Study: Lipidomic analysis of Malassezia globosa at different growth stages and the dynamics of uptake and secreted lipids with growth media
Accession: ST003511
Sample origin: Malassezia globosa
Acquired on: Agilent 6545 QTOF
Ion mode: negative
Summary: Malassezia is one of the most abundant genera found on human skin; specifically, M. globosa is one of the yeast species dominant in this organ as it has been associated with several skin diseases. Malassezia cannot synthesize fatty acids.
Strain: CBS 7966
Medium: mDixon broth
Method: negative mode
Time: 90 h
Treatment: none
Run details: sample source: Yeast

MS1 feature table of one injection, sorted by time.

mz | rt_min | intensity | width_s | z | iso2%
416.325 | 20.51 | 1.7e3 | 7 | - | -
825.630 | 20.51 | 1.2e3 | 15 | - | -
1033.795 | 20.52 | 1.9e3 | 6 | 1 | 45
144.053 | 20.52 | 9.6e2 | 3 | - | -
415.318 | 20.53 | 1.6e3 | 12 | - | -
399.312 | 20.53 | 8.7e2 | 14 | - | -
339.328 | 20.54 | 8.6e2 | 3 | - | -
312.173 | 20.56 | 9.0e2 | 7 | - | -
946.698 | 20.56 | 1.3e3 | 3 | - | -
112.007 | 20.56 | 1.0e3 | 19 | - | -
173.006 | 20.56 | 8.7e2 | 6 | - | -
218.052 | 20.57 | 1.7e3 | 6 | - | -
186.007 | 20.57 | 1.7e3 | 8 | - | -
1685.397 | 20.57 | 1.3e3 | 5 | - | -
487.365 | 20.57 | 8.8e2 | 2 | - | -
204.000 | 20.58 | 1.6e3 | 7 | - | -
543.318 | 20.58 | 1.5e3 | 6 | - | -
447.314 | 20.58 | 1.4e3 | 16 | - | -
201.056 | 20.58 | 1.1e3 | 5 | - | -
274.060 | 20.58 | 1.0e3 | 3 | - | -
755.532 | 20.58 | 9.1e2 | 11 | - | -
457.299 | 20.59 | 1.7e3 | 8 | 1 | -
1686.395 | 20.59 | 1.6e3 | 5 | 1 | -
105.017 | 20.59 | 1.5e3 | 6 | - | -
947.198 | 20.59 | 1.3e3 | 4 | 1 | -
261.004 | 20.59 | 1.0e3 | 3 | - | -
275.056 | 20.59 | 9.7e2 | 7 | - | -
165.001 | 20.59 | 8.9e2 | 3 | - | -
783.564 | 20.59 | 1.3e3 | 11 | - | -
191.000 | 20.59 | 1.3e3 | 4 | - | -
429.268 | 20.59 | 1.1e3 | 5 | - | -
240.061 | 20.59 | 1.1e3 | 2 | - | -
247.062 | 20.59 | 1.0e3 | 16 | - | -
291.051 | 20.60 | 1.7e3 | 5 | - | -
290.054 | 20.60 | 1.3e3 | 5 | - | -
944.699 | 20.60 | 9.8e2 | 4 | 2 | -
399.315 | 20.60 | 9.3e2 | 2 | - | -
233.009 | 20.61 | 1.8e3 | 12 | - | -
813.602 | 20.63 | 1.2e3 | 10 | - | -
206.014 | 20.63 | 9.0e2 | 10 | - | -
160.008 | 20.63 | 9.9e2 | 3 | - | -
128.998 | 20.64 | 1.2e3 | 17 | - | -
104.021 | 20.64 | 8.7e2 | 9 | - | -
232.013 | 20.64 | 1.8e3 | 11 | - | -
134.865 | 20.64 | 9.9e2 | 18 | - | -
1036.995 | 20.66 | 8.6e2 | 24 | - | -
128.002 | 20.67 | 1.0e3 | 10 | - | -
186.957 | 20.68 | 8.8e2 | 10 | - | -
416.325 | 20.69 | 1.1e3 | 2 | - | -
216.015 | 20.69 | 9.4e2 | 2 | - | -
161.004 | 20.72 | 9.2e2 | 4 | - | -
175.874 | 20.73 | 9.9e2 | 3 | - | -
312.172 | 20.74 | 1.2e3 | 9 | - | -
458.320 | 20.76 | 8.7e2 | 5 | - | -
297.154 | 20.77 | 9.6e2 | 20 | - | -
218.052 | 20.78 | 9.4e2 | 7 | - | -
248.971 | 20.78 | 1.1e3 | 15 | - | -
839.716 | 20.79 | 1.8e3 | 13 | - | -
146.012 | 20.79 | 1.3e3 | 4 | - | -
163.003 | 20.80 | 1.5e3 | 2 | - | -
501.320 | 20.80 | 9.5e2 | 2 | - | -
149.004 | 20.80 | 8.8e2 | 4 | - | -
157.016 | 20.81 | 1.3e3 | 2 | - | -
219.028 | 20.81 | 9.5e2 | 6 | - | -
177.003 | 20.82 | 9.7e2 | 6 | - | -
161.005 | 20.82 | 8.7e2 | 5 | - | -
840.720 | 20.84 | 1.2e3 | 8 | - | -
558.331 | 20.85 | 1.1e3 | 5 | - | -
335.012 | 20.85 | 1.1e3 | 2 | - | -
472.385 | 20.85 | 9.6e2 | 25 | - | -
461.330 | 20.87 | 1.4e3 | 3 | - | -
104.020 | 20.87 | 1.0e3 | 2 | - | -
118.001 | 20.88 | 1.0e3 | 17 | - | -
235.023 | 20.88 | 9.6e2 | 9 | - | -
134.894 | 20.89 | 1.3e3 | 8 | - | -
490.320 | 20.90 | 9.2e2 | 11 | - | -
443.320 | 20.90 | 8.8e2 | 16 | - | -
163.003 | 20.90 | 1.2e3 | 7 | - | -
826.632 | 20.90 | 1.1e3 | 3 | - | -
133.009 | 20.91 | 1.6e3 | 6 | - | -
123.902 | 20.91 | 1.1e3 | 1 | - | -
172.830 | 20.91 | 9.0e2 | 5 | - | -
142.925 | 20.92 | 9.2e2 | 8 | - | -
542.321 | 20.93 | 9.4e2 | 13 | - | -
147.009 | 20.94 | 1.9e3 | 16 | - | -
503.325 | 20.95 | 8.9e2 | 2 | - | -
337.207 | 20.96 | 2.0e3 | 17 | - | -
825.629 | 20.97 | 1.5e3 | 36 | - | -
118.997 | 20.97 | 1.4e3 | 10 | - | -
458.318 | 20.97 | 1.0e3 | 9 | - | -
157.014 | 20.98 | 1.6e3 | 8 | - | -
219.028 | 20.98 | 9.0e2 | 5 | - | -
421.227 | 20.99 | 9.4e2 | 5 | - | -
517.320 | 21.00 | 1.6e3 | 3 | - | -
248.961 | 21.02 | 9.9e2 | 4 | - | -
428.307 | 21.02 | 9.8e2 | 25 | - | -
461.330 | 21.03 | 1.1e3 | 19 | - | -
764.698 | 21.03 | 1.1e3 | 6 | 1 | -
216.016 | 21.03 | 1.0e3 | 5 | - | -
841.730 | 21.03 | 1.5e3 | 8 | - | -
